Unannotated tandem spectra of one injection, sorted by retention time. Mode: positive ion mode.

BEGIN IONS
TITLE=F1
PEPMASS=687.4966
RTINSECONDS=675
123.011 2
146.132 1
149.106 2
175.124 2
240.175 2
278.119 1
279.071 2
279.106 100
280.108 11
293.120 2
307.170 1
317.155 1
339.222 1
355.177 2
443.198 1
565.458 3
572.413 1
684.544 3
685.438 77
685.540 6
685.632 1
687.498 95
END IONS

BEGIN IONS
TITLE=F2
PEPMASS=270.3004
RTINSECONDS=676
93.037 3
95.053 3
102.095 2
119.055 3
129.049 3
142.132 3
147.088 4
171.093 2
184.182 6
186.198 36
187.203 5
226.234 15
227.242 4
256.244 5
268.249 3
270.301 100
END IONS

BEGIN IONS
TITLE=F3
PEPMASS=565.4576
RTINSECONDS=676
109.066 1
119.056 2
121.071 3
149.110 1
159.093 3
161.105 1
163.047 1
175.124 1
252.253 4
264.253 33
265.258 9
279.174 1
282.232 1
282.263 10
284.277 2
307.210 2
309.208 9
310.295 2
311.286 2
563.348 2
563.438 5
565.457 100
END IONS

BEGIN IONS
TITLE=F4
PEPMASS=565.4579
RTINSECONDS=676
107.054 1
109.069 1
119.054 1
121.071 1
123.087 1
135.089 2
145.080 1
149.107 1
160.102 1
173.110 2
177.148 1
201.142 1
252.253 5
253.256 2
264.253 31
265.256 5
282.263 8
307.193 1
309.206 5
563.323 1
563.432 2
565.456 100
END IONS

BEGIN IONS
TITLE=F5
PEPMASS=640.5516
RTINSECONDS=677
84.993 16
95.050 3
97.070 4
99.012 7
107.054 3
111.087 3
117.024 4
121.072 3
144.073 4
175.124 3
177.139 10
178.144 3
193.134 3
195.154 8
240.178 3
267.251 5
285.265 4
297.191 23
356.270 4
637.517 3
638.535 33
640.551 100
END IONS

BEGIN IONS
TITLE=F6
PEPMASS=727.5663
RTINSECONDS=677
109.070 2
123.010 2
137.109 1
291.183 1
319.176 72
320.180 10
321.182 2
349.187 4
381.344 2
565.456 2
588.534 11
589.478 2
589.533 8
590.548 1
685.434 22
686.438 5
687.450 2
724.509 2
724.571 7
725.576 3
725.661 2
727.565 100
END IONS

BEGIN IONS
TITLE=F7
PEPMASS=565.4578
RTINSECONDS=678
81.034 2
93.037 2
95.052 2
107.053 2
109.071 2
119.056 3
121.070 2
123.086 2
173.107 2
252.252 8
264.253 74
265.256 15
266.257 2
282.264 16
283.266 3
309.210 2
310.300 2
530.530 1
548.545 3
563.428 2
563.456 2
565.458 100
END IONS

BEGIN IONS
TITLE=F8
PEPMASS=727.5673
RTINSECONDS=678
159.091 1
161.108 1
165.066 1
293.197 1
319.177 61
320.179 9
321.189 1
349.187 2
381.347 1
383.359 1
428.369 2
588.532 11
589.535 4
590.558 1
603.455 2
685.436 11
686.438 5
687.443 2
724.566 3
725.497 1
725.583 3
727.566 100
END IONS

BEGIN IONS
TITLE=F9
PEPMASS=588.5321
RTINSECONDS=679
331.256 4
335.271 4
557.991 2
585.492 6
586.514 9
588.533 100
END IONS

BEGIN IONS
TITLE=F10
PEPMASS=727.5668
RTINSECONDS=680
83.046 1
147.094 1
159.094 1
257.207 1
291.184 2
315.180 1
319.176 75
320.179 17
321.179 1
349.186 6
381.344 2
428.368 1
588.535 7
589.536 3
590.539 1
685.434 14
686.440 5
687.442 1
724.571 4
724.651 1
725.572 3
727.567 100
END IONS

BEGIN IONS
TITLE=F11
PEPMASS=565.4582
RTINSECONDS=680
95.052 2
107.053 2
109.067 3
137.066 2
149.104 4
158.940 4
226.934 4
252.253 6
264.253 52
265.256 5
282.261 8
283.269 2
309.207 16
310.211 4
310.296 4
312.319 4
423.226 2
549.552 2
562.484 3
563.387 2
563.448 7
565.457 100
END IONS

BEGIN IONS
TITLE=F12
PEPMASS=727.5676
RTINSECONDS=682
147.089 2
159.095 3
165.067 2
201.147 3
226.935 2
291.177 2
319.176 71
320.180 15
321.176 2
349.185 8
350.199 2
381.344 2
428.364 4
588.535 2
604.455 2
685.438 22
686.445 12
687.440 3
724.579 6
725.534 2
725.585 3
727.567 100
END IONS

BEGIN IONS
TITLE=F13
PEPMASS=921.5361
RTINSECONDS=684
565.203 4
593.196 6
621.272 12
622.275 5
625.221 100
626.225 43
627.222 43
628.221 13
639.285 4
642.230 8
643.230 41
644.234 20
645.229 21
646.232 8
903.522 10
904.525 8
905.524 7
917.579 4
918.578 6
919.594 5
919.677 5
921.534 8
END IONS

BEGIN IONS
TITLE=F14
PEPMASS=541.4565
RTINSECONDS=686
137.913 2
256.247 4
264.251 4
282.269 5
283.266 4
284.279 5
300.314 6
302.292 3
311.281 6
312.283 2
441.204 2
538.542 3
538.612 3
541.456 100
END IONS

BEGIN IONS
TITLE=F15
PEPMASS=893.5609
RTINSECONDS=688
538.230 3
539.163 1
539.240 100
540.244 33
541.245 8
555.235 1
570.264 2
583.239 1
614.251 3
615.260 21
616.264 9
617.268 2
893.562 29
END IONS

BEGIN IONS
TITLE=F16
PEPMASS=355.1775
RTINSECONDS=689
335.169 6
353.147 7
355.177 100
END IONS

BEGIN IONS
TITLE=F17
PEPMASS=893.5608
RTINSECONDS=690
538.233 2
539.240 100
540.243 40
541.245 6
542.245 1
583.230 2
614.248 3
615.257 20
616.258 8
617.263 2
893.560 30
END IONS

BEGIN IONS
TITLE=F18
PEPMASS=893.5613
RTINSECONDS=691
341.198 2
538.232 2
539.240 100
540.242 39
541.241 9
555.235 1
583.229 5
614.252 2
615.258 22
616.260 10
890.163 1
893.560 36
END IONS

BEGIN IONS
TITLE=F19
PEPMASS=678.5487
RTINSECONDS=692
109.032 2
136.048 3
296.170 1
331.254 6
332.257 1
358.298 19
359.302 3
360.320 2
376.306 1
422.299 51
423.299 14
424.296 3
543.513 2
607.473 2
614.546 25
615.550 9
616.565 2
675.524 6
675.593 5
676.546 4
676.595 3
678.549 100
END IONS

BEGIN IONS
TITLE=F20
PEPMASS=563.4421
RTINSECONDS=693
79.017 2
93.036 2
95.050 2
107.054 2
109.068 2
121.071 2
133.073 2
147.088 2
158.942 2
161.105 2
189.143 2
264.253 2
282.268 3
304.248 3
307.192 7
308.195 2
310.298 2
560.516 19
561.132 2
561.406 3
561.518 8
563.442 100
END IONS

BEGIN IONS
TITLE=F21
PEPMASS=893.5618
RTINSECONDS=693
226.935 1
479.209 1
538.235 4
539.240 100
540.246 33
541.245 12
542.240 2
583.235 3
584.237 2
611.259 1
614.257 3
615.257 22
616.264 8
617.267 3
890.157 1
890.676 3
893.564 27
END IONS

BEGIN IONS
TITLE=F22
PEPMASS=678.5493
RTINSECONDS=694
161.107 2
165.067 3
226.931 2
296.170 3
331.252 4
332.256 3
355.203 3
358.298 16
359.299 7
360.313 3
405.301 2
422.301 50
423.305 8
424.311 4
614.546 31
615.551 8
616.461 4
675.493 3
675.584 6
676.549 3
676.591 4
678.548 100
END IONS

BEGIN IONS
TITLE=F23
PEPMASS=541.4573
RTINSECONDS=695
90.942 2
127.988 2
215.157 2
237.053 2
264.256 3
282.264 4
283.267 2
285.283 2
300.312 6
311.281 3
408.207 2
538.614 3
539.262 2
539.294 2
539.535 2
541.456 100
END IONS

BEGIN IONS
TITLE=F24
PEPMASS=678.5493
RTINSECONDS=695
220.152 4
279.102 4
296.170 5
331.256 5
357.190 6
358.302 16
359.299 4
383.353 4
422.299 50
423.304 10
541.456 5
542.454 5
609.490 4
614.547 30
615.554 11
616.449 3
675.499 3
675.584 4
675.635 4
676.511 5
676.570 5
678.549 100
END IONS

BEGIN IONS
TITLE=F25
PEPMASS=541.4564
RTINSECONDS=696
90.946 5
171.097 3
256.249 12
257.224 3
264.250 6
282.269 8
283.265 7
284.282 3
300.313 8
301.317 5
311.277 3
538.258 4
539.360 3
541.456 100
END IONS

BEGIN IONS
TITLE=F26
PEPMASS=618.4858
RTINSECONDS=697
119.056 4
161.110 4
210.090 100
211.090 7
248.901 4
287.929 4
289.930 4
331.942 5
359.222 4
455.985 8
457.988 4
475.987 8
477.992 12
540.001 28
541.009 4
558.012 7
563.475 4
615.466 5
615.576 34
616.474 5
616.580 15
618.486 100
END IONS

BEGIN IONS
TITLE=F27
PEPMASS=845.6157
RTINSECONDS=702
207.077 4
224.186 2
235.085 2
251.074 2
279.071 14
297.083 13
371.172 3
511.418 2
650.589 2
673.461 6
733.505 5
735.495 2
773.604 2
774.584 2
785.592 12
786.594 3
787.607 2
841.639 4
842.654 16
843.556 3
843.657 14
845.615 100
END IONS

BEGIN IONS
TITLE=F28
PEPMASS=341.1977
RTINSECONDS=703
105.039 5
159.051 5
161.072 6
195.090 6
297.320 5
339.180 10
341.197 100
END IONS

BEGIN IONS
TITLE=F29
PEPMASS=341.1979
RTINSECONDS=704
339.181 13
341.198 100
END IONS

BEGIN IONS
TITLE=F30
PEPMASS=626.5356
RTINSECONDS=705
84.990 7
95.051 4
99.010 29
145.076 5
149.106 3
158.088 3
195.154 3
226.932 7
281.041 4
283.177 4
306.073 3
355.069 3
370.289 8
395.963 3
540.004 3
541.001 7
568.466 4
606.630 5
623.024 26
623.495 4
624.029 10
626.536 100
END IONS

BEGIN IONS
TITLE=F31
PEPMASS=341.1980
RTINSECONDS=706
133.075 4
204.037 5
205.988 4
296.288 4
339.189 9
341.199 100
END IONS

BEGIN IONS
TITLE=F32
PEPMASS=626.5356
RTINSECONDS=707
84.992 10
99.011 26
177.143 3
193.032 3
223.042 3
311.212 6
313.163 3
323.136 3
334.316 3
477.980 3
478.981 3
560.029 3
606.621 6
623.035 20
623.392 5
623.596 3
624.041 10
624.524 5
626.535 100
END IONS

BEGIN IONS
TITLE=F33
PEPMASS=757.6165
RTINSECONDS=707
95.053 3
97.068 3
147.087 2
161.105 2
163.123 4
175.125 3
179.120 2
187.125 2
201.142 3
203.161 3
311.261 5
347.174 2
351.172 2
375.242 64
376.245 17
391.241 2
409.378 2
502.340 2
754.623 8
755.460 2
755.599 28
757.614 100
END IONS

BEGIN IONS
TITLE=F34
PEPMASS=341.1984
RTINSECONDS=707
131.056 5
204.040 5
205.992 5
281.087 6
298.256 6
339.180 9
341.195 100
END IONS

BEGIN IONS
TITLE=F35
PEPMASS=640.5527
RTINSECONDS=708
84.993 15
85.066 2
85.996 2
99.011 4
109.069 2
117.023 4
121.072 2
123.090 2
125.068 2
177.140 5
193.137 2
195.158 4
207.155 2
267.251 3
295.176 3
297.192 24
298.193 3
341.202 2
356.266 2
637.537 3
638.537 33
640.553 100
END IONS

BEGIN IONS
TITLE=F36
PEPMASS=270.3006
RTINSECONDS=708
83.050 4
102.095 7
114.098 2
184.183 2
186.199 27
187.199 7
226.235 18
227.241 6
230.116 3
254.229 2
270.301 100
END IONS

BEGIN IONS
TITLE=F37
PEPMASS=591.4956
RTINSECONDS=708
121.071 3
226.931 3
252.959 2
262.236 3
309.201 6
320.221 3
335.245 45
336.250 14
341.192 2
363.277 11
364.279 4
390.945 2
588.549 26
589.404 3
589.469 4
589.519 2
589.561 3
591.495 100
END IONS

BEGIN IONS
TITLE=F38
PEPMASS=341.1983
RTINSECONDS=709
219.115 5
339.141 5
339.185 15
341.197 100
END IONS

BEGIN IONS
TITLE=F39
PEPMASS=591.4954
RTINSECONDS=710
123.088 2
170.941 2
189.037 2
193.143 2
262.236 2
305.113 2
310.298 2
335.245 61
336.252 17
341.199 2
349.151 2
356.375 2
363.277 6
386.186 2
588.556 12
589.398 6
589.554 3
591.494 100
END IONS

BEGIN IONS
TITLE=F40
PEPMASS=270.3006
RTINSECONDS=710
114.096 4
142.132 5
159.049 3
186.199 50
187.203 5
226.160 3
226.234 30
227.237 4
268.240 6
270.301 100
END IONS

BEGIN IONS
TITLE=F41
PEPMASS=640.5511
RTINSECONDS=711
84.994 28
95.052 6
97.067 3
99.011 2
121.076 3
144.075 3
165.140 4
177.141 4
195.152 6
267.255 7
275.104 2
285.265 5
286.270 2
295.176 6
297.191 20
298.199 5
356.279 3
637.541 2
637.710 2
638.439 2
638.535 26
640.553 100
END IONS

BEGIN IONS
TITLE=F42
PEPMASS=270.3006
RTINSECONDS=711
86.026 2
91.020 3
102.095 6
184.184 3
186.198 31
187.206 5
226.234 16
227.236 5
268.247 5
270.300 100
END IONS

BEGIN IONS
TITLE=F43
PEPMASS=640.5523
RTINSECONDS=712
84.993 21
95.050 4
99.009 6
109.072 2
111.087 3
135.089 2
144.072 3
151.123 3
193.136 3
195.155 11
267.252 3
275.106 4
285.268 6
295.177 5
297.194 23
298.197 5
341.196 3
356.269 2
637.639 3
637.704 3
638.538 28
640.551 100
END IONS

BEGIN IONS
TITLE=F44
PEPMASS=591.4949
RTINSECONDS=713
217.095 3
310.299 4
335.245 60
336.247 21
356.375 4
588.298 3
588.556 14
589.386 3
589.432 4
589.508 2
589.549 3
591.496 100
END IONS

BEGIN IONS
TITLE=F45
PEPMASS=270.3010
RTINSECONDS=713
69.031 3
83.051 3
100.080 2
160.059 3
186.199 22
187.202 4
204.044 4
226.235 19
227.242 3
268.247 6
270.300 100
END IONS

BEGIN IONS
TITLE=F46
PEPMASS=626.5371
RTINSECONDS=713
84.991 11
99.010 40
153.102 4
223.047 8
306.302 4
311.211 8
349.952 5
355.062 4
356.346 5
370.287 5
541.010 4
606.607 5
608.618 4
623.030 20
623.449 5
623.505 3
623.541 5
623.653 4
624.021 8
624.519 9
624.648 5
626.537 100
END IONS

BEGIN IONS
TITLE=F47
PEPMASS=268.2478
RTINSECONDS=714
100.081 16
129.040 10
165.138 8
186.199 99
226.234 100
268.250 16
END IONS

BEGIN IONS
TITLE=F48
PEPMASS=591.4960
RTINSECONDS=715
304.226 4
309.205 4
329.157 4
335.244 68
336.250 13
551.415 5
588.422 4
588.550 30
589.276 4
589.390 12
589.437 13
589.563 9
591.495 100
END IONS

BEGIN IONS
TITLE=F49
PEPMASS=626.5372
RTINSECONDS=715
84.993 9
99.011 38
123.090 4
144.078 5
209.170 4
225.087 3
239.222 3
311.143 4
311.208 7
341.197 5
354.339 4
356.347 3
357.192 3
493.222 4
567.464 5
606.625 7
607.618 5
623.031 27
623.608 3
624.035 8
624.533 12
626.537 100
END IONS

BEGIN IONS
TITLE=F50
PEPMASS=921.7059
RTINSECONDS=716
90.944 2
537.231 2
580.261 3
607.252 3
608.247 2
613.238 2
622.274 4
625.218 5
626.218 2
627.212 3
639.285 2
640.281 3
643.229 3
645.269 4
646.270 2
886.563 2
917.587 2
918.176 2
918.590 8
918.679 2
919.593 2
921.707 100
END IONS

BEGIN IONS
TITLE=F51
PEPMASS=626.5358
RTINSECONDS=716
84.993 6
93.039 3
99.012 33
136.089 3
158.092 3
158.938 3
226.930 3
311.207 9
341.191 3
365.297 4
541.018 6
559.133 4
560.126 5
567.469 3
606.611 4
607.617 6
623.029 31
623.555 6
624.026 6
624.503 5
624.547 5
626.536 100
END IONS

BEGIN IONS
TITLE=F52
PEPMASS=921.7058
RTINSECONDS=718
310.269 4
503.238 3
565.237 3
579.257 5
580.264 4
625.225 18
626.228 7
627.220 8
639.287 5
640.291 4
643.229 10
645.222 4
645.274 7
646.280 3
788.636 3
886.565 3
917.671 4
918.589 15
918.681 4
919.592 5
919.666 3
921.709 100
END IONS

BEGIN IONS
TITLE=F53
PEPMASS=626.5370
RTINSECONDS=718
84.993 10
99.011 42
121.073 3
135.089 4
147.087 3
158.945 3
193.176 3
219.082 4
224.104 4
250.234 4
255.192 3
311.209 11
324.316 3
541.005 4
559.135 4
606.608 5
623.035 24
623.547 4
624.045 7
624.521 6
624.609 4
626.533 100
END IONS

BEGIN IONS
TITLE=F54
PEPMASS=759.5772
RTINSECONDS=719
97.066 2
109.068 1
135.087 1
201.144 1
229.177 1
255.195 2
297.241 1
311.262 3
349.188 7
350.194 2
375.242 3
409.370 2
423.192 1
535.318 3
536.324 1
647.448 10
648.458 3
649.456 1
756.604 2
757.576 22
757.656 3
759.577 100
END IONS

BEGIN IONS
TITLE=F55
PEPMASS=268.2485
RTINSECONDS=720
186.199 94
224.220 12
226.235 100
227.235 11
228.245 29
268.247 27
END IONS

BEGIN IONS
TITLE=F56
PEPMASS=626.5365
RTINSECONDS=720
84.994 11
99.010 25
100.015 3
133.073 3
219.076 6
226.928 4
267.924 4
283.177 3
284.995 4
357.051 3
357.196 5
478.966 3
541.011 3
542.011 4
559.119 3
567.465 5
610.569 4
623.028 25
624.025 11
624.531 7
624.623 4
626.536 100
END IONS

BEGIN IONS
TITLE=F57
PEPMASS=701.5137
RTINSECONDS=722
226.932 2
293.123 97
294.126 14
295.129 2
317.161 3
359.284 4
699.542 5
701.515 100
END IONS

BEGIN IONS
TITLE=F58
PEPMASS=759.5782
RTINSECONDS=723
97.068 4
101.037 2
159.092 1
161.106 2
187.120 1
196.074 2
215.158 2
255.192 2
311.259 4
349.190 21
350.192 5
351.188 2
409.374 3
428.366 2
535.318 3
647.450 9
648.447 2
649.450 2
756.558 2
756.612 3
757.581 27
759.578 100
END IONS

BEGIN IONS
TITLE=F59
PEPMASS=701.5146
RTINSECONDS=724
161.108 1
175.123 1
226.935 2
293.122 100
294.126 13
295.129 1
317.160 3
359.283 3
383.365 1
699.529 3
701.513 87
END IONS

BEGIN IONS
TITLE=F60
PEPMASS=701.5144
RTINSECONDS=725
175.126 1
226.933 3
293.122 100
294.127 14
295.129 3
317.160 5
359.285 3
699.534 4
701.513 81
END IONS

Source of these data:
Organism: Sarcophyton glaucum
MS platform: maXis
Run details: method: C18 reverse phase, ESI positive, maXis; extract: dichloromethane-methanol (1:1); genotype: clade D; material: soft coral tissue, dried; latitude and longitude as deposited: 7.21 N, 134.38 E
Title: Sarcophyton coral samples from Palau
